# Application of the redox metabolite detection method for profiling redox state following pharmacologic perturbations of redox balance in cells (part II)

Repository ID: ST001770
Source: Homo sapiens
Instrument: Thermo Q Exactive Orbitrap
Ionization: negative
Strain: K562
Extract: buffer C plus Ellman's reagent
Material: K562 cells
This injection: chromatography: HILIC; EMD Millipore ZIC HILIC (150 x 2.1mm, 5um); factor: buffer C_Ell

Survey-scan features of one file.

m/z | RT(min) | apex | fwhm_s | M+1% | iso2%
358.021 | 6.34 | 5.9e4 | 4 | - | -
411.128 | 6.36 | 8.4e4 | 11 | - | -
430.085 | 6.38 | 6.4e5 | 4 | 12 | -
155.993 | 6.38 | 2.4e5 | 15 | - | -
409.110 | 6.38 | 1.7e5 | 8 | - | -
253.094 | 6.38 | 1.5e5 | 5 | - | -
689.026 | 6.38 | 1.3e5 | 6 | - | -
579.001 | 6.38 | 1.3e5 | 6 | - | -
268.044 | 6.38 | 1.3e5 | 23 | - | -
402.947 | 6.38 | 1.1e5 | 10 | - | -
349.126 | 6.38 | 1.1e5 | 6 | - | -
516.017 | 6.38 | 9.7e4 | 4 | - | -
576.984 | 6.38 | 9.1e4 | 6 | - | -
575.094 | 6.38 | 8.8e4 | 6 | - | -
298.157 | 6.38 | 8.4e4 | 5 | - | -
581.110 | 6.38 | 8.1e4 | 6 | - | -
382.966 | 6.38 | 7.8e4 | 5 | - | -
384.052 | 6.38 | 7.1e4 | 9 | - | -
495.036 | 6.38 | 6.8e4 | 4 | - | -
245.040 | 6.38 | 6.3e4 | 3 | - | -
339.124 | 6.40 | 4.0e5 | 9 | 24 | -
537.998 | 6.40 | 3.6e5 | 6 | 22 | -
424.068 | 6.40 | 3.3e5 | 8 | - | -
408.092 | 6.40 | 2.3e5 | 5 | - | -
322.115 | 6.40 | 2.1e5 | 8 | - | -
598.062 | 6.40 | 7.4e4 | 13 | - | -
378.988 | 6.41 | 9.6e5 | 6 | - | -
555.004 | 6.41 | 8.6e5 | 6 | 19 | -
319.079 | 6.41 | 8.6e5 | 6 | 19 | -
229.959 | 6.41 | 7.3e5 | 7 | - | -
311.169 | 6.41 | 7.3e5 | 9 | - | -
227.961 | 6.41 | 6.3e5 | 5 | - | -
182.010 | 6.41 | 5.3e5 | 13 | - | -
421.227 | 6.41 | 4.9e5 | 7 | 33 | -
782.950 | 6.41 | 4.8e5 | 11 | - | -
291.009 | 6.41 | 4.7e5 | 7 | - | -
176.057 | 6.41 | 4.3e5 | 9 | - | -
229.977 | 6.41 | 4.0e5 | 10 | - | -
181.072 | 6.41 | 3.3e5 | 13 | - | -
760.968 | 6.41 | 3.0e5 | 9 | - | -
